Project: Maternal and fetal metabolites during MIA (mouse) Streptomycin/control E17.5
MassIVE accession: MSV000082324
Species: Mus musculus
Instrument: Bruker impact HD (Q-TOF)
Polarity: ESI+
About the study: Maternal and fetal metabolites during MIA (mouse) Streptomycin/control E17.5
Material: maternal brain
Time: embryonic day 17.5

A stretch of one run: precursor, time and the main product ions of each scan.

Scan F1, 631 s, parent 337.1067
[337.1096,999]
[335.2805,177]
[255.8583,143]
[331.7750,128]
[216.0711,123]
[285.1385,113]
[335.1551,113]
[97.1022,103]
[233.8970,103]
[244.1366,103]
[264.8690,98]
[335.2266,98]
[237.1209,93]
[312.8736,64]

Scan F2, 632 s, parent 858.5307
[856.5840,999]
[207.9973,857]
[599.5029,574]
[858.5214,558]
[673.5171,525]
[797.5151,366]
[184.0733,331]
[856.5231,331]
[798.5139,272]
[674.5156,257]
[146.9826,248]
[671.4943,232]
[600.5042,181]
[651.5284,139]

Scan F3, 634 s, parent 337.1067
[337.1080,999]
[99.0807,128]
[237.1143,114]
[98.0699,110]
[261.0304,103]
[317.0679,92]
[322.3163,85]
[335.1442,78]
[184.8936,75]
[309.1713,75]
[220.8662,71]
[291.2510,71]
[335.2087,71]
[218.8698,68]

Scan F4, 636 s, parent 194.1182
[194.1205,999]
[135.0477,127]
[135.0344,81]
[165.0814,62]
[136.0397,46]
[191.0723,43]

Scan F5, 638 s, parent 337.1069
[337.1042,999]
[306.8778,113]
[331.8969,100]
[335.1013,90]
[126.1309,87]
[335.1263,74]
[233.8972,71]
[294.1147,64]
[318.1264,64]
[214.8707,61]
[335.2830,61]
[334.8397,58]
[335.2223,55]
[197.0439,48]

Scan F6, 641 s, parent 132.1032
[132.1020,999]
[86.0961,628]
[111.0219,466]
[109.0178,398]
[97.0118,358]
[121.9668,277]
[98.0092,223]
[88.9989,216]
[106.0134,196]
[126.9691,196]
[115.9641,175]
[120.0302,135]

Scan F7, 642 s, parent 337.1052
[337.1056,999]
[327.2400,109]
[321.3162,105]
[240.2285,98]
[221.0789,91]
[335.1435,87]
[276.1768,84]
[335.2223,84]
[321.2675,73]
[333.7607,62]
[335.4092,58]
[295.1828,51]

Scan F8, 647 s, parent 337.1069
[337.1032,999]
[177.1017,94]
[181.1010,77]
[335.1347,74]
[210.8906,70]
[335.1844,67]
[297.3246,54]

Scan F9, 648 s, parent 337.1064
[337.1042,999]
[335.2167,142]
[335.1479,107]
[226.2128,79]
[335.1768,76]
[179.0690,68]
[90.0620,63]
[317.0555,63]
[319.2733,63]
[127.0430,60]
[291.2532,60]
[119.0881,55]
[111.1181,50]
[199.1048,50]

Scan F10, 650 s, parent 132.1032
[132.1042,999]
[111.0180,608]
[86.0956,540]
[109.0172,367]
[112.0198,352]
[106.0172,222]
[88.0041,164]
[110.0187,150]
[80.9969,145]
[99.9740,125]
[121.0225,111]
[121.9724,87]
[115.9688,77]

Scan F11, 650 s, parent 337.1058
[337.1094,999]
[335.2220,206]
[246.2210,99]
[139.0994,90]
[118.8722,70]
[301.2298,70]
[175.1316,67]
[303.2957,58]
[335.3294,52]

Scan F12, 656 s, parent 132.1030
[132.1038,999]
[111.0200,861]
[109.0187,659]
[115.9656,641]
[112.0164,572]
[89.0050,446]
[97.0103,371]
[120.0286,327]
[121.9363,226]
[129.0327,226]
[74.9410,176]
[88.0032,163]
[101.0167,163]
[86.0983,145]

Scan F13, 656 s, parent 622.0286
[622.0300,999]
[619.3706,223]
[540.0056,111]
[475.9963,53]
[620.3422,46]
[247.9330,44]
[455.9841,41]
[243.9445,34]
[393.9601,34]
[125.9920,32]
[477.9979,31]
[248.9873,30]
[516.3214,30]
[573.3600,29]

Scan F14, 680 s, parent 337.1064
[337.1037,999]
[149.1376,118]
[335.2634,83]
[291.1441,80]
[152.0846,73]
[279.2348,67]
[151.0974,64]
[89.0622,57]
[335.2070,45]
[167.1248,41]

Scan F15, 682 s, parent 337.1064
[337.1072,999]
[335.1866,157]
[335.2293,125]
[327.2484,109]
[283.1024,106]
[126.0567,96]
[147.0820,93]
[256.2244,93]
[222.1544,90]
[322.1670,90]
[335.3236,84]
[335.1326,71]
[276.1706,58]
[277.1326,55]

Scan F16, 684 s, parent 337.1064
[337.1042,999]
[335.2197,297]
[195.0652,122]
[335.1480,115]
[139.1486,112]
[89.0581,105]
[125.0975,105]
[113.0583,91]
[203.0992,77]
[303.3008,77]
[308.9043,73]
[193.1194,70]
[269.2375,70]
[277.2387,70]

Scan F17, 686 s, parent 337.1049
[337.1027,999]
[165.0952,107]
[212.1991,104]
[296.2957,97]
[228.0927,94]
[96.9209,84]
[335.1458,84]
[137.0595,80]
[335.2209,80]
[279.2048,77]
[291.2300,77]
[267.0866,70]
[173.0776,60]
[295.1798,60]

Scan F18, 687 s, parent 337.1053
[337.1033,999]
[335.2270,153]
[335.3104,111]
[233.2149,88]
[175.8736,76]
[177.1637,76]
[277.1791,72]
[152.0903,65]
[191.0204,65]
[296.3369,65]
[297.1400,61]
[291.2498,53]

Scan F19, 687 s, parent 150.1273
[150.1302,999]
[135.1030,110]
[132.0811,71]

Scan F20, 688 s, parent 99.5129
[97.0086,999]
[88.0062,796]

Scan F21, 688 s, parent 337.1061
[337.1065,999]
[335.2192,191]
[198.1472,93]
[121.0676,83]
[137.1143,81]
[135.1163,71]
[85.1017,69]
[308.9066,49]
[299.9251,39]
[335.1591,27]

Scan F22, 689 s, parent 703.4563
[703.4518,999]
[184.0741,283]
[119.0877,57]
[699.9763,55]
[700.5294,51]
[148.0833,26]
[605.5445,24]
[185.0793,23]
[186.0733,23]
[699.4407,23]
[701.5452,23]
[282.2823,21]
[701.6116,21]
[363.2055,20]

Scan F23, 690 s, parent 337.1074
[337.1053,999]
[335.2127,99]
[335.1796,71]
[157.1108,66]
[291.1318,55]
[287.7931,49]
[333.7063,36]

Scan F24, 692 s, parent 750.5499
[609.5234,999]
[184.0759,479]
[385.2727,465]
[748.5328,464]
[146.9825,394]
[610.5349,364]
[551.5056,238]
[573.4871,218]
[697.4633,198]
[279.2728,163]
[155.1833,155]
[85.1028,143]
[568.5134,136]
[747.4758,135]

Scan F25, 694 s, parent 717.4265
[717.4272,999]
[497.2805,851]
[575.5075,280]
[498.2788,235]
[576.5087,174]
[441.2150,114]
[184.0750,112]
[87.0465,70]
[193.1590,59]
[364.1823,58]
[499.2925,54]
[499.3145,50]
[243.1426,48]
[442.2149,46]

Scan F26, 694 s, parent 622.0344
[622.0273,999]
[619.3667,433]
[573.3786,96]
[620.3865,66]
[475.9960,58]
[620.3541,51]
[393.9698,49]
[540.0027,47]
[206.9758,46]
[495.3351,38]
[243.9383,37]
[413.9759,36]
[620.4512,34]
[210.9278,33]

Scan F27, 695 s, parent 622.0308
[622.0295,999]
[619.3656,240]
[620.3765,119]
[573.3603,85]
[619.5114,56]
[522.4891,50]
[117.0925,49]
[267.9434,47]
[558.0222,47]
[619.4308,45]
[146.0402,42]
[477.9806,42]
[274.9315,40]
[515.3232,39]

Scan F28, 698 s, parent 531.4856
[531.4880,999]
[529.3806,50]
[414.3427,19]
[373.1387,18]
[290.0012,18]
[528.2808,18]
[528.5782,17]
[342.1089,16]
[371.2272,15]
[529.4854,14]
[226.8877,14]
[272.0849,13]
[306.9303,13]
[518.5026,13]

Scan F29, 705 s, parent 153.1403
[153.1397,999]
[114.0974,119]
[120.0255,105]
[133.9790,79]
[96.0632,61]

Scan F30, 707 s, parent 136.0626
[136.0637,999]
[126.9713,101]
[122.0920,62]
[117.9620,56]
[76.9330,54]
[118.0604,51]

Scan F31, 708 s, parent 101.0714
[101.0704,999]
[98.0097,300]

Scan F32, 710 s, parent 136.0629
[136.0630,999]
[117.9605,114]
[117.9446,54]

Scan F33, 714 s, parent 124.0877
[124.0880,999]
[83.0615,9]

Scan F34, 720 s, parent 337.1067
[337.1075,999]
[335.2135,188]
[117.9603,174]
[256.9861,159]
[135.0693,130]
[319.2441,125]
[175.1140,111]
[167.1767,87]
[335.1077,87]
[224.1340,82]
[310.1952,82]
[277.2622,77]
[312.1624,68]
[321.3173,53]

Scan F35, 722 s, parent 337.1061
[337.1070,999]
[335.2182,158]
[139.1188,76]
[319.2359,74]
[292.2652,71]
[265.0799,65]
[335.1320,65]
[331.9745,60]
[189.0127,57]
[249.1443,57]
[335.2560,55]
[208.0435,44]

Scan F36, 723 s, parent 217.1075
[217.1058,999]
[157.0281,90]
[159.0523,82]
[133.9317,78]
[155.9259,78]
[174.9608,70]
[133.9745,66]
[135.9274,62]
[134.9385,58]

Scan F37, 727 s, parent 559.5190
[559.5241,999]
[556.3744,84]
[557.3666,61]
[552.8572,43]
[87.0453,39]
[393.2525,38]
[516.3288,38]
[530.5757,38]
[118.0848,36]
[325.0668,36]
[530.0634,36]
[326.3090,34]
[505.3524,34]
[557.4132,34]

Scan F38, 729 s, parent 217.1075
[217.1063,999]
[133.9335,137]
[200.1357,93]
[155.1020,83]
[174.9387,80]
[175.0996,73]
[193.9638,63]
[203.1410,43]

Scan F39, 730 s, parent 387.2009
[387.1995,999]
[385.2578,548]
[341.1926,115]
[351.7460,94]
[302.0923,86]
[123.1177,78]
[302.9335,76]
[184.8909,73]
[351.1057,73]
[190.9021,68]
[279.1901,63]
[363.1668,63]
[220.8671,60]
[304.9832,60]

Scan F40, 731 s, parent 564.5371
[546.5259,999]
[262.2549,982]
[547.5283,390]
[263.2571,180]
[280.2658,173]
[548.5327,90]
[250.2545,82]
[528.5128,80]
[561.3206,51]
[529.5193,35]
[281.2684,27]
[516.5137,22]
[547.4700,22]
[562.3201,22]

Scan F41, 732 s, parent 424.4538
[424.4536,999]
[333.0562,39]
[172.1738,36]
[422.2542,31]
[223.1058,30]
[229.2207,29]
[113.0992,26]
[379.9817,26]
[174.1172,24]
[310.0308,22]
[201.2066,20]
[378.3323,19]
[228.2330,18]
[384.2846,18]

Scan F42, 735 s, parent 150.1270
[150.1281,999]
[135.1068,104]
[102.0266,78]
[82.9422,65]
[132.0887,52]
[80.9494,34]

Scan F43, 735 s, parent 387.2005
[387.1980,999]
[385.2568,358]
[341.1914,169]
[246.7481,72]
[385.2001,62]
[325.2284,49]
[158.0217,47]
[368.8882,45]
[344.0597,43]
[355.2827,41]
[379.8109,41]
[351.2164,35]
[362.8504,29]
[382.8976,29]

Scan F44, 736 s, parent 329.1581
[329.1567,999]
[263.8936,343]
[283.1566,294]
[327.2135,212]
[184.8930,164]
[115.9565,154]
[210.8898,140]
[222.9553,130]
[90.9776,125]
[288.8718,116]
[225.1039,111]
[232.8785,106]
[181.0659,101]
[258.8813,101]

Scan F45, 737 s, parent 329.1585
[329.1560,999]
[118.9704,131]
[283.9020,129]
[217.8845,107]
[286.9037,104]
[289.1601,97]
[283.1502,92]
[174.9655,87]
[189.0109,73]
[245.8716,70]
[262.8984,70]
[263.8878,70]
[283.1256,70]
[158.9644,68]

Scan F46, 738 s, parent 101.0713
[101.0712,999]
[100.0769,121]
[100.1001,87]

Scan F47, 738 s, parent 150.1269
[150.1277,999]
[135.1053,204]
[82.9479,96]
[109.0596,45]
[136.1094,32]
[92.0578,30]

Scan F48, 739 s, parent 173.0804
[173.0780,999]
[130.0604,180]
[105.0508,112]
[100.0753,100]
[133.9322,100]

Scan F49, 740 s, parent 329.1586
[329.1571,999]
[263.8966,177]
[283.1447,150]
[149.0630,106]
[235.8983,93]
[84.0905,89]
[236.8954,79]
[258.8809,76]
[90.9809,74]
[80.9497,66]
[98.9788,66]
[225.1156,66]
[262.8758,66]
[264.8967,64]

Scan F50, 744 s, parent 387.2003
[387.2006,999]
[385.2596,349]
[80.9481,139]
[218.9181,93]
[218.8470,91]
[341.2102,91]
[329.0090,80]
[163.0024,75]
[333.1337,69]
[320.0311,64]
[385.1529,59]
[107.9679,56]
[339.3263,56]
[82.9450,48]

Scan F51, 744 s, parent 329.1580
[329.1583,999]
[263.8857,171]
[235.8976,165]
[281.9103,165]
[286.3147,108]
[222.8614,105]
[286.9005,105]
[162.9996,101]
[265.8891,101]
[190.1119,95]
[258.8882,95]
[283.1596,95]
[231.1701,92]
[234.9011,89]

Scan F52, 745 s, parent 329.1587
[329.1594,999]
[281.8997,268]
[263.8911,230]
[235.8996,124]
[265.8899,121]
[283.1402,118]
[327.1241,115]
[239.8803,112]
[257.1336,109]
[304.9073,100]
[225.1127,91]
[285.0937,88]
[149.0572,82]
[288.0241,82]

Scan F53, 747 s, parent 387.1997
[387.2018,999]
[385.2570,339]
[385.2921,243]
[341.1938,127]
[385.1630,64]
[169.0624,54]
[303.2462,53]
[385.1994,37]
[218.1382,34]
[284.8207,34]
[304.9684,34]
[337.1565,34]
[349.2773,34]
[213.1262,32]

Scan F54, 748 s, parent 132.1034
[86.0987,999]
[132.1024,524]
[120.0246,254]
[98.0105,229]
[110.0169,192]
[106.0160,160]
[111.0165,135]
[110.9367,131]
[114.0596,131]
[109.0216,127]
[121.0241,119]
[97.0106,98]
[118.9692,82]
[87.0970,74]

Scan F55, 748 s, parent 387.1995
[387.2020,999]
[385.2564,821]
[385.2907,411]
[385.2186,340]
[341.1995,209]
[384.7075,130]
[339.3586,115]
[338.3270,107]
[384.9795,99]
[176.0499,95]
[216.9209,95]
[217.9334,91]
[159.1175,87]
[295.1832,83]

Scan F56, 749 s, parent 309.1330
[309.1314,999]
[90.9770,115]
[85.0997,87]
[264.0580,87]
[251.1698,83]
[267.1100,72]
[80.9482,69]
[144.9798,69]
[235.1262,69]

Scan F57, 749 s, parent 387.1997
[387.2009,999]
[385.2561,655]
[341.1981,126]
[114.0939,77]
[237.1514,64]
[157.0007,62]
[324.2743,62]
[160.0365,60]
[309.1989,57]
[385.0117,55]
[273.1522,53]
[283.1034,49]
[135.0467,42]
[329.1566,40]

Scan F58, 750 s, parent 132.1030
[111.0208,999]
[86.0952,950]
[109.0181,604]
[106.0152,514]
[115.9683,485]
[110.9780,455]
[121.9661,366]
[98.0088,327]
[112.0169,257]
[87.9922,247]
[107.0070,247]
[90.0530,237]
[121.0227,218]
[123.9647,208]

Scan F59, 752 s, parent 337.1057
[337.1062,999]
[335.1818,128]
[335.2247,97]
[328.8004,85]
[114.0900,78]
[213.1115,78]
[183.2119,75]
[291.2131,75]
[205.1909,63]
[162.9070,60]
[170.9643,60]
[319.2861,50]
[206.8947,47]
[270.9790,47]

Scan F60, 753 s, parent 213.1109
[213.1109,999]
[130.0851,354]
[130.0607,45]

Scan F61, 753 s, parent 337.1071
[337.1056,999]
[335.2163,287]
[335.2708,168]
[123.0226,113]
[335.3134,110]
[303.2913,103]
[184.8923,86]
[252.8888,86]
[107.9663,72]
[192.0774,65]
[293.1109,65]
[334.9946,65]

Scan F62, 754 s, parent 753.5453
[753.5515,999]
[146.9813,223]
[184.0747,154]
[497.3142,115]
[697.4728,77]
[498.3152,59]
[573.4887,59]
[698.4880,55]
[750.5322,54]
[387.2925,42]
[551.4677,42]
[390.2750,38]
[361.2714,37]
[313.2728,36]

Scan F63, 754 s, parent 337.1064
[337.1081,999]
[335.2231,196]
[89.0611,134]
[319.2529,80]
[83.0868,71]
[128.1425,71]
[335.1824,71]
[198.9973,68]
[200.1012,68]
[135.0079,59]
[151.0958,59]
[211.0759,59]
[273.1538,59]
[198.0786,54]

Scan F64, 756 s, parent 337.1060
[337.1077,999]
[335.3411,84]
[270.9519,65]
[329.9633,65]
[149.1403,62]
[333.6970,62]
[316.7901,60]
[85.1023,51]
[279.2621,51]
[319.2574,49]
[182.9148,46]
[335.2220,38]

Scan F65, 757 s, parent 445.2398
[445.2408,999]
[443.3398,190]
[399.2316,178]
[443.2627,141]
[218.0605,79]
[205.0173,74]
[402.9143,69]
[228.9400,67]
[387.2070,67]
[284.1418,64]
[405.9891,64]
[90.9777,62]
[341.1922,62]
[397.9307,59]

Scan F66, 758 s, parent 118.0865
[118.0863,999]
[106.5242,87]

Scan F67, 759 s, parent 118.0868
[118.0876,999]
[87.0437,87]

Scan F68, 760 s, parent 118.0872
[118.0859,999]
[116.9707,112]
[117.9572,107]
[117.0732,79]
[117.9884,44]

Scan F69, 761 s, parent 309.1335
[309.1355,999]
[219.0391,107]
[83.0894,95]
[140.0746,95]
[237.2265,95]
[243.9811,95]
[268.2833,95]
[307.1375,87]
[307.1687,83]
[278.1130,78]
[233.2226,66]

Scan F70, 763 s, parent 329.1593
[329.1574,999]
[286.9972,86]
[239.8786,83]
[156.1377,76]
[263.8815,74]
[287.9281,67]
[304.9275,67]
[114.0639,65]
[327.1956,65]
[124.0450,62]
[245.8797,62]
[230.8938,60]
[247.9077,58]
[280.8993,58]

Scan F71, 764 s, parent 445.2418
[445.2420,999]
[399.2328,155]
[325.3335,92]
[157.0221,81]
[196.0877,74]
[443.3054,74]
[400.2281,72]
[206.0585,70]
[238.9088,63]
[150.9385,61]
[264.9621,59]
[430.8036,59]
[443.1071,59]
[158.9727,57]

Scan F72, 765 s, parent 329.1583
[329.1596,999]
[158.9648,150]
[263.9015,147]
[281.9202,144]
[105.1006,131]
[215.1420,122]
[283.1497,119]
[281.8902,112]
[89.1202,106]
[90.9631,103]
[132.9882,100]
[273.1509,100]
[261.8964,91]
[284.8088,91]

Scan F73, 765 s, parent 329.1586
[169.0082,999]
[327.3815,749]
[286.9172,726]
[93.0687,681]
[204.8664,681]
[149.0665,658]
[211.1498,636]
[286.3167,636]
[253.9099,613]
[263.8828,590]
[283.9003,590]
[225.1099,568]
[201.9981,545]
[245.8853,500]

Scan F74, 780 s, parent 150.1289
[150.1290,999]
[122.0672,57]
[114.0903,46]
[135.1028,46]
[91.0543,42]
[120.0665,36]
[134.1065,34]
[90.9753,30]

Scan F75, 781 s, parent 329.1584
[329.1588,999]
[264.9008,258]
[263.8919,211]
[283.1429,169]
[158.0555,155]
[286.9148,155]
[158.9606,150]
[260.9594,141]
[327.3647,141]
[283.0927,122]
[297.0107,122]
[282.2738,108]
[327.2246,103]
[117.9607,98]

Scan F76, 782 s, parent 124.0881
[124.0885,999]
[94.1229,22]
[84.0567,14]
[83.0612,12]
[115.9688,10]

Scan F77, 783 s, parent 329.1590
[329.1605,999]
[281.9083,257]
[90.9757,246]
[327.2539,180]
[253.9128,166]
[279.8995,121]
[239.2509,118]
[152.0605,114]
[230.8893,111]
[284.1544,111]
[245.8828,104]
[87.0447,97]
[217.8880,94]
[193.1272,90]

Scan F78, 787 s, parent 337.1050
[337.1059,999]
[335.2205,409]
[135.0027,128]
[318.9789,128]
[334.9938,128]
[292.1254,120]
[335.0685,111]
[194.0009,95]
[230.1723,83]
[335.1730,78]
[319.1953,74]
[296.3417,66]

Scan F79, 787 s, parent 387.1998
[387.1999,999]
[385.2606,362]
[385.3103,64]
[87.9726,60]
[385.2072,60]
[341.1949,59]
[228.8738,46]
[349.2815,46]
[195.9681,44]
[274.0240,44]
[97.0454,43]
[361.9707,41]
[348.0522,39]
[348.9711,39]

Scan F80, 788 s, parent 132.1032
[121.9649,999]
[86.0959,554]
[112.0209,524]
[111.0208,445]
[109.0176,287]
[120.9675,277]
[132.1063,277]
[98.0077,228]
[105.0713,208]
[112.8516,208]

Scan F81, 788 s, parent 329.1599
[329.1590,999]
[281.9012,251]
[283.1512,251]
[169.9631,125]
[284.1525,121]
[327.3515,121]
[80.9496,109]
[286.8974,105]
[211.1557,101]
[212.8802,101]
[235.9025,101]
[254.1181,89]
[265.8956,89]
[158.9544,85]

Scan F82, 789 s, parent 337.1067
[337.1049,999]
[270.9773,105]
[170.9696,100]
[214.1250,92]
[97.0651,84]
[194.9524,76]
[183.1056,73]
[319.2550,70]
[276.1020,67]
[335.1406,59]
[216.9208,54]
[162.0144,51]
[293.0888,49]
[322.3182,49]

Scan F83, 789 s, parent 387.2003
[387.1993,999]
[385.2505,242]
[385.2922,175]
[341.1898,124]
[385.3243,67]
[90.9746,61]
[140.0652,56]
[115.9633,53]
[95.0867,49]
[133.0838,49]
[184.8864,49]
[147.0536,47]
[220.0210,42]
[80.9494,40]

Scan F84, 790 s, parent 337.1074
[337.1076,999]
[296.3538,109]
[134.9993,81]
[335.3117,78]
[270.9667,75]
[275.9165,75]
[335.1386,69]
[335.2060,60]
[278.2424,48]
[322.0772,45]
[195.1174,36]

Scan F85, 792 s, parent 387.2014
[387.1987,999]
[385.2593,470]
[341.1924,98]
[216.9366,73]
[385.2977,70]
[270.1563,58]
[312.0118,58]
[361.2303,52]
[333.3260,47]
[168.0726,42]
[170.9942,37]
[283.1504,31]
[339.3314,31]
[380.8549,31]

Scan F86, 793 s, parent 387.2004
[387.2001,999]
[385.2549,658]
[385.3005,289]
[341.1921,136]
[384.3026,85]
[231.1487,75]
[339.2444,71]
[101.0713,56]
[347.2252,47]
[369.2712,42]
[216.9185,40]
[324.0450,33]

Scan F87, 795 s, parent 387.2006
[387.1989,999]
[385.2542,309]
[385.2930,105]
[341.1913,65]
[284.0176,55]
[211.9878,51]
[346.9781,46]
[385.3536,41]
[385.0874,36]
[283.1547,34]
[295.1772,34]
[349.2735,31]
[328.1913,29]
[385.2018,29]

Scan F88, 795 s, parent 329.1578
[329.1587,999]
[327.4030,178]
[212.8773,156]
[286.9672,153]
[288.0353,145]
[263.8905,120]
[149.0593,105]
[207.1100,98]
[209.1100,94]
[327.3457,87]
[285.9119,84]
[245.8860,80]
[281.9084,73]
[260.9517,58]

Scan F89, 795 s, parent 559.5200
[559.5168,999]
[557.4908,32]
[515.3079,26]
[516.3367,24]
[177.1117,23]
[308.2986,23]
[157.1254,19]
[291.2211,18]
[187.9883,17]
[556.4068,17]
[557.3650,17]
[300.9727,16]
[411.2754,16]
[278.9618,16]

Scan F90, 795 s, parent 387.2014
[387.1996,999]
[385.2577,478]
[385.2185,149]
[341.1963,127]
[198.0543,62]
[266.9470,50]
[87.0455,45]
[157.1006,43]
[305.1936,43]
[385.0022,34]
[153.8070,32]

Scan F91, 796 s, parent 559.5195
[559.5217,999]
[87.0426,19]
[557.3846,18]
[515.3309,16]
[549.9563,14]
[226.9539,13]
[215.1548,11]
[541.0921,11]
[557.6415,10]
[556.4121,9]
[557.8298,9]
[469.3105,8]
[516.3456,8]
[171.0118,7]
